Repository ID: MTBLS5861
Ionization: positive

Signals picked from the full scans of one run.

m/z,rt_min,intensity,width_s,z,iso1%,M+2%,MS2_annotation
520.682,13.52,4.0e5,10,1,26,-,
763.815,13.52,3.9e5,10,1,25,7,
762.943,13.52,3.5e5,10,-,-,-,
763.946,13.52,2.8e5,8,-,-,-,
620.601,13.52,2.7e5,8,1,45,-,
762.914,13.52,2.5e5,11,-,-,-,
872.583,13.55,9.1e5,12,1,50,11,
521.517,13.55,8.8e5,23,-,-,-,
682.639,13.55,6.2e5,10,1,61,-,
1187.874,13.55,3.5e5,10,1,82,35,
664.627,13.55,2.4e5,11,1,46,-,
684.654,13.58,9.0e5,11,-,-,-,
763.740,13.58,8.8e5,18,1,76,-,
1022.766,13.58,8.2e5,16,1,99,-,
777.750,13.58,7.4e5,10,-,-,-,
669.661,13.58,3.9e5,12,-,-,-,
520.606,13.58,2.3e5,13,-,-,-,
534.622,13.58,2.2e5,12,1,39,-,
762.742,13.60,1.0e6,18,-,-,-,
776.752,13.60,9.2e5,8,-,-,-,
778.760,13.60,7.7e5,12,1,27,-,
1037.788,13.60,7.3e5,12,1,44,11,
535.542,13.60,6.8e5,7,-,-,-,
601.579,13.60,6.8e5,10,1,39,-,
536.534,13.60,5.0e5,10,1,17,-,
534.590,13.60,4.8e5,8,1,31,7,
534.564,13.60,4.6e5,12,-,-,-,
776.828,13.60,4.5e5,8,1,47,11,
776.958,13.60,3.3e5,5,1,12,-,
794.763,13.60,3.2e5,10,1,57,19,
777.798,13.60,3.1e5,7,-,-,-,
534.674,13.60,3.0e5,10,-,-,-,
776.866,13.60,2.5e5,8,1,40,-,
714.664,13.60,2.4e5,10,1,49,14,
516.516,13.60,2.1e5,10,1,41,11,
552.538,13.60,2.0e5,12,-,-,-,
815.705,13.63,8.2e5,10,1,66,-,C47H96N2O6P+
871.576,13.63,7.6e5,17,-,-,-,
654.644,13.63,7.1e5,10,1,66,18,
636.632,13.63,2.5e5,10,1,45,-,
184.074,13.66,4.9e5,18,1,9,-,
534.528,13.69,9.7e5,10,-,-,-,C35H68NO2+
630.623,13.69,8.4e5,10,1,63,-,C42H80NO2+
1036.782,13.69,7.5e5,13,-,-,-,
604.607,13.69,6.8e5,10,-,-,-,Cer 40:1;O2; C40H79NO3 [M+H-H2O]+
600.573,13.69,6.7e5,17,-,-,-,Cer 40:3;O2; C40H75NO3 [M+H-H2O]+
686.661,13.69,6.7e5,10,1,27,-,
684.725,13.69,5.0e5,8,1,42,-,
605.609,13.69,4.4e5,10,1,50,-,
684.759,13.69,2.9e5,7,1,38,-,
684.821,13.69,2.8e5,8,-,-,-,
777.762,13.71,8.7e5,13,-,-,-,
667.646,13.71,6.9e5,12,-,-,-,
535.530,13.71,6.5e5,18,-,-,-,
480.517,13.71,5.8e5,10,1,44,8,
548.544,13.71,5.6e5,12,1,51,12,
696.654,13.71,3.5e5,8,1,47,-,
684.849,13.71,3.2e5,8,-,-,-,
1215.905,13.71,3.1e5,10,1,82,36,
385.333,13.71,2.5e5,8,1,26,-,
651.596,13.71,2.1e5,8,-,-,-,
790.769,13.74,6.7e5,12,1,71,24,
817.718,13.74,4.9e5,10,1,50,15,
728.679,13.74,3.9e5,12,1,49,13,
760.758,13.74,3.1e5,8,1,56,-,
614.590,13.74,2.6e5,12,1,46,28,
1050.799,13.74,2.4e5,10,1,67,25,
669.669,13.77,1.1e6,10,1,52,12,
650.649,13.77,8.7e5,12,1,64,-,
776.749,13.77,5.6e5,8,-,-,-,
624.632,13.77,5.2e5,10,1,50,14,
786.773,13.77,4.7e5,8,1,60,-,
668.728,13.77,4.4e5,8,1,30,-,
668.764,13.77,2.2e5,8,1,38,-,
698.671,13.80,9.5e5,20,-,-,-,C43H87NO5 [M+H]+
713.690,13.80,8.9e5,20,-,-,-,
712.696,13.80,6.1e5,13,-,-,-,
618.622,13.80,5.7e5,10,1,57,-,Cer 41:1;O2; C41H81NO3 [M+H-H2O]+
623.591,13.80,3.0e5,8,1,47,13,
668.657,13.82,9.7e5,27,-,-,-,
680.660,13.82,7.1e5,10,1,65,-,C43H86NO4+
662.649,13.82,6.4e5,12,1,65,-,C43H84NO3+
696.686,13.82,6.3e5,18,-,-,-,
648.633,13.82,5.8e5,18,1,56,-,
710.670,13.82,5.7e5,10,1,57,-,
519.517,13.82,5.7e5,10,-,-,-,
692.658,13.82,2.2e5,13,1,53,-,
646.522,13.82,1.9e5,7,1,48,15,
699.672,13.85,7.3e5,20,1,52,11,
654.626,13.85,7.1e5,8,1,59,-,
538.517,13.85,7.0e5,28,-,-,-,
878.520,13.85,5.1e5,15,1,50,14,
596.601,13.85,2.9e5,7,1,43,-,
510.491,13.85,2.0e5,18,1,35,10,
683.679,13.88,8.5e5,10,-,-,-,
629.611,13.88,8.4e5,10,-,-,-,
638.648,13.88,5.6e5,8,1,54,18,
664.662,13.88,5.6e5,8,1,53,-,
843.735,13.88,2.5e5,8,1,57,-,
620.635,13.88,2.4e5,8,-,-,-,
694.676,13.91,9.2e5,17,1,66,-,
524.508,13.91,8.8e5,22,-,-,-,C33H66NO3+
633.642,13.91,8.3e5,10,-,-,-,
525.510,13.91,5.2e5,17,1,26,-,
614.626,13.91,2.1e5,7,1,48,17,
628.608,13.94,9.2e5,13,-,-,-,Cer 42:3;O2; C42H79NO3 [M+H-H2O]+
676.664,13.94,6.6e5,23,1,68,-,
714.691,13.94,5.2e5,10,1,23,6,
892.535,13.94,3.3e5,15,1,45,14,
712.757,13.94,2.8e5,8,1,32,-,
536.507,13.94,2.6e5,17,1,45,-,
788.789,13.94,2.2e5,10,1,58,-,
632.638,13.96,9.1e5,12,-,-,-,Cer 42:1;O2; C42H83NO3 [M+H-H2O]+
813.573,13.96,7.6e5,8,1,70,24,
682.671,13.96,6.4e5,15,-,-,-,
814.805,13.96,3.2e5,8,1,59,20,
752.716,13.96,2.8e5,10,1,52,-,
653.668,13.99,7.1e5,10,1,38,8,
634.651,13.99,6.2e5,13,1,55,15,
508.548,13.99,5.6e5,10,1,46,10,
540.529,13.99,5.2e5,17,1,16,-,
538.586,13.99,5.1e5,15,1,32,7,
539.537,13.99,4.6e5,12,-,-,-,
538.616,13.99,3.3e5,12,1,28,-,
860.509,13.99,2.7e5,12,1,45,13,
712.681,14.02,7.1e5,23,-,-,-,C44H89NO5 [M+H]+
678.679,14.02,6.6e5,12,1,64,-,
698.696,14.02,5.2e5,8,-,-,-,
538.532,14.02,5.0e5,22,-,-,-,
704.695,14.02,4.6e5,8,1,52,-,
538.695,14.02,3.9e5,8,1,9,-,
696.762,14.02,2.3e5,7,1,34,-,
646.655,14.05,9.8e5,10,1,66,-,Cer 43:1;O2; C43H85NO3 [M+H-H2O]+
552.540,14.05,9.5e5,32,-,-,-,C35H70NO3+
766.732,14.05,7.8e5,13,1,74,27,
538.560,14.05,5.4e5,17,1,36,-,
726.700,14.05,3.7e5,8,1,50,-,
553.554,14.05,3.5e5,8,-,-,-,
651.624,14.05,2.0e5,10,-,-,-,
652.662,14.08,7.9e5,12,-,-,-,C42H86NO3+
697.692,14.08,6.8e5,13,-,-,-,
552.574,14.08,4.2e5,10,1,30,-,
554.544,14.08,3.6e5,18,1,16,-,
538.670,14.08,3.1e5,17,-,-,-,
552.602,14.08,2.6e5,13,1,28,-,
552.686,14.08,2.6e5,12,-,-,-,
666.680,14.10,9.0e5,12,1,68,-,C43H87NO3 [M+H]+
795.634,14.10,6.8e5,8,1,76,27,
682.656,14.10,5.5e5,8,1,55,-,
197.082,14.10,4.2e5,8,1,13,-,
593.590,14.10,2.7e5,10,1,46,11,
648.667,14.13,5.4e5,10,-,-,-,
710.706,14.13,3.9e5,8,1,51,-,
656.639,14.16,9.6e5,13,1,68,28,Cer 44:3;O2; C44H83NO3 [M+H-H2O]+
660.680,14.16,5.6e5,7,-,-,-,
509.459,14.16,4.8e5,13,1,39,8,
740.715,14.16,3.0e5,12,-,-,-,
781.753,14.19,9.2e5,13,1,71,20,
780.748,14.19,8.9e5,15,-,-,-,
539.524,14.19,7.7e5,28,-,-,-,
762.738,14.19,5.8e5,10,1,66,20,
780.823,14.19,4.0e5,7,1,36,9,
642.658,14.19,2.8e5,8,1,49,20,
660.739,14.19,2.1e5,7,1,37,-,
794.761,14.22,8.7e5,19,-,-,-,
661.673,14.22,8.2e5,12,-,-,-,
553.541,14.22,6.9e5,27,-,-,-,
566.554,14.22,4.4e5,25,1,41,-,
523.477,14.24,9.7e5,22,-,-,-,
795.770,14.27,9.2e5,14,1,50,11,
524.479,14.27,7.1e5,17,1,32,6,
660.665,14.27,6.3e5,13,-,-,-,Cer 44:1;O2; C44H87NO3 [M+H-H2O]+
663.688,14.27,5.8e5,10,1,32,7,
724.722,14.27,5.5e5,12,1,59,26,C46H93NO4 [M+H]+
776.753,14.27,3.6e5,12,1,55,-,
680.766,14.27,3.1e5,7,1,33,-,
680.860,14.27,2.6e5,7,-,-,-,
389.343,14.27,2.5e5,8,1,28,-,
662.682,14.30,7.1e5,15,-,-,-,C44H88NO2+
704.696,14.30,5.9e5,10,1,65,-,
674.685,14.30,5.7e5,10,1,60,-,Cer 45:1;O2; C45H89NO3 [M+H-H2O]+
536.580,14.30,4.7e5,12,1,45,-,
681.697,14.33,8.1e5,14,1,70,19,
794.772,14.36,9.1e5,8,-,-,-,
621.623,14.36,7.0e5,10,-,-,-,
622.625,14.36,4.7e5,8,1,26,-,
530.478,14.36,3.7e5,8,1,43,13,
369.339,14.36,3.4e5,8,1,26,-,
995.832,14.36,2.4e5,10,1,70,28,
680.690,14.38,5.7e5,17,-,-,-,C44H89NO3 [M+H]+
694.712,14.38,5.6e5,9,1,59,-,C45H92NO3+
741.717,14.38,2.9e5,10,1,52,-,
676.696,14.38,1.9e5,12,1,46,-,
684.670,14.41,5.8e5,12,1,60,-,Cer 46:3;O2; C46H87NO3 [M+H-H2O]+
767.732,14.41,5.5e5,10,1,69,-,
808.780,14.41,3.6e5,14,1,61,22,
538.495,14.44,6.1e5,20,-,-,-,
670.690,14.44,2.1e5,9,1,53,16,
688.772,14.44,1.9e5,7,-,-,-,
537.491,14.47,7.0e5,29,-,-,-,
417.376,14.50,6.6e5,10,-,-,-,
689.702,14.50,6.3e5,14,-,-,-,
690.712,14.50,5.0e5,14,1,45,14,
418.379,14.50,3.4e5,10,1,22,-,
576.611,14.50,2.0e5,9,1,44,-,
688.700,14.53,6.7e5,5,-,-,-,C46H90NO2+
709.731,14.53,6.3e5,9,1,36,8,
863.696,14.53,5.2e5,9,1,72,25,
708.737,14.53,4.7e5,7,-,-,-,
752.752,14.53,2.9e5,10,1,52,19,
197.082,14.53,2.2e5,9,-,-,-,
575.507,14.56,2.1e5,31,1,41,-,
708.726,14.58,6.6e5,10,-,-,-,Cer 46:0;O2; C46H93NO3 [M+H]+
702.716,14.58,3.5e5,9,1,52,-,C47H92NO2+
564.611,14.58,2.2e5,10,1,40,-,
743.733,14.61,5.4e5,12,1,63,20,
650.657,14.64,6.5e5,10,1,36,-,
397.371,14.64,3.8e5,7,1,28,-,
787.759,14.64,3.5e5,10,1,55,22,
829.805,14.64,2.4e5,10,1,61,-,
769.749,14.67,7.9e5,14,1,75,30,
299.260,14.67,3.9e5,54,1,23,-,C18H35O3+
521.496,14.67,2.8e5,29,1,39,-,
722.743,14.67,2.1e5,9,1,52,30,
649.653,14.70,7.2e5,12,-,-,-,
559.514,14.70,5.6e5,9,1,39,-,
795.763,14.70,3.5e5,10,1,62,-,
524.521,14.70,2.6e5,9,1,39,-,
558.510,14.73,7.3e5,12,-,-,-,
551.507,14.73,6.1e5,34,1,54,13,C35H67O4+
577.523,14.75,6.6e5,36,-,-,-,C37H69O4+
716.733,14.75,5.9e5,10,1,66,19,C48H94NO2+
578.526,14.75,4.1e5,22,-,-,-,
556.494,14.75,3.7e5,9,1,44,-,
445.407,14.78,3.0e5,9,1,34,-,
783.763,14.78,2.2e5,10,1,61,-,
736.759,14.84,3.6e5,9,1,55,17,C48H97NO3 [M+H]+
535.512,14.90,2.4e5,32,-,-,-,
771.764,14.92,5.2e5,10,1,65,-,
561.527,14.92,2.8e5,25,1,41,-,
339.291,14.92,2.6e5,49,1,25,-,C21H39O3+
797.781,14.95,6.8e5,12,1,75,28,
815.790,14.95,2.5e5,10,1,59,28,
677.686,14.98,8.1e5,10,1,66,20,
397.372,14.98,3.4e5,8,1,29,-,
369.354,15.01,5.3e5,13,-,-,-,C27H45+
579.536,15.01,2.1e5,39,-,-,-,
708.728,15.04,5.4e5,10,1,60,16,C46H94NO3+
770.779,15.06,3.3e5,8,-,-,-,
1010.857,15.06,2.1e5,10,1,68,27,
313.276,15.09,6.3e5,68,-,-,-,C19H37O3+
744.764,15.09,3.1e5,10,1,57,17,C50H98NO2+
314.279,15.09,2.5e5,46,1,13,-,
586.541,15.12,3.5e5,10,1,48,16,
829.805,15.15,6.4e5,8,1,68,-,
570.551,15.15,4.5e5,8,1,41,10,
591.538,15.15,3.0e5,12,1,43,-,
691.700,15.18,3.5e5,10,1,51,-,
431.355,15.18,2.5e5,10,1,31,-,
395.369,15.23,2.5e5,12,1,31,-,
605.554,15.23,2.3e5,27,1,42,16,C39H73O4+
409.385,15.26,4.3e5,44,1,35,-,C30H49+
397.383,15.26,1.9e5,14,1,29,-,
538.523,15.29,6.0e5,20,1,52,11,C34H69NO4 [M+H-H2O]+
623.565,15.29,5.9e5,10,1,55,13,
825.811,15.29,5.5e5,12,1,72,25,
762.738,15.29,5.0e5,17,1,60,17,
520.512,15.29,4.1e5,17,1,40,-,C34H67NO3 [M+H-H2O]+
595.533,15.29,3.9e5,8,1,42,10,
861.796,15.29,3.8e5,8,1,60,27,
799.795,15.29,2.6e5,12,1,58,-,
705.718,15.37,5.1e5,10,1,48,13,
703.737,15.37,5.1e5,10,1,57,-,
747.727,15.37,2.7e5,10,1,58,-,
853.691,15.37,2.1e5,10,1,66,24,
552.539,15.40,3.9e5,17,1,39,8,C35H70NO3+
423.401,15.40,3.6e5,12,1,35,52,C31H51+
383.370,15.43,4.3e5,10,1,33,-,C28H47+
534.528,15.43,2.2e5,18,1,55,-,
736.760,15.46,8.0e5,12,1,68,23,C48H98NO3+
776.754,15.46,2.8e5,18,1,55,27,
398.389,15.57,5.0e5,10,1,26,-,
719.733,15.60,7.9e5,12,1,68,22,
397.386,15.60,7.2e5,14,-,-,-,
370.357,15.63,4.3e5,10,1,23,-,
369.354,15.65,6.9e5,14,-,-,-,C27H45+
651.598,15.68,7.2e5,10,1,68,18,
624.569,15.68,6.6e5,10,1,35,7,
853.842,15.68,3.2e5,12,1,66,27,
385.334,15.68,3.1e5,10,1,26,-,
423.365,15.68,3.0e5,10,1,33,9,
889.828,15.71,7.9e5,10,1,74,32,
929.820,15.71,2.0e5,10,1,63,25,
623.567,15.74,8.8e5,14,-,-,-,
775.760,15.79,6.5e5,12,1,69,23,
425.401,15.79,3.9e5,12,1,29,6,
423.401,15.79,2.5e5,10,1,34,-,C31H51+
383.369,15.79,2.3e5,12,1,32,-,C28H47+
733.749,15.82,2.4e5,12,1,43,13,
731.768,15.85,2.7e5,10,1,55,-,
764.790,15.91,5.3e5,10,1,63,19,
431.355,15.91,3.3e5,19,1,31,7,C28H47O3+
397.386,15.96,5.6e5,12,1,42,-,
747.763,16.10,3.7e5,12,1,55,17,C50H99O3+
917.860,16.16,7.4e5,10,1,71,28,
385.334,16.16,3.5e5,8,1,26,-,
369.354,16.16,2.4e5,12,1,30,-,C27H45+
652.600,16.19,7.0e5,12,1,42,8,
423.365,16.22,5.4e5,10,1,41,-,
651.596,16.24,6.9e5,17,-,-,-,
970.958,16.24,2.1e5,10,1,72,27,
803.791,16.27,4.4e5,12,1,58,23,
767.732,16.30,2.0e5,10,1,57,-,
1051.021,16.41,2.7e5,12,1,78,32,
407.370,16.47,2.3e5,10,1,34,-,
775.795,16.61,2.0e5,15,1,55,18,
926.932,16.72,3.8e5,10,1,72,28,
998.990,16.78,2.4e5,10,1,73,29,
423.365,16.81,2.5e5,10,1,32,-,
831.822,16.83,4.3e5,12,1,59,-,
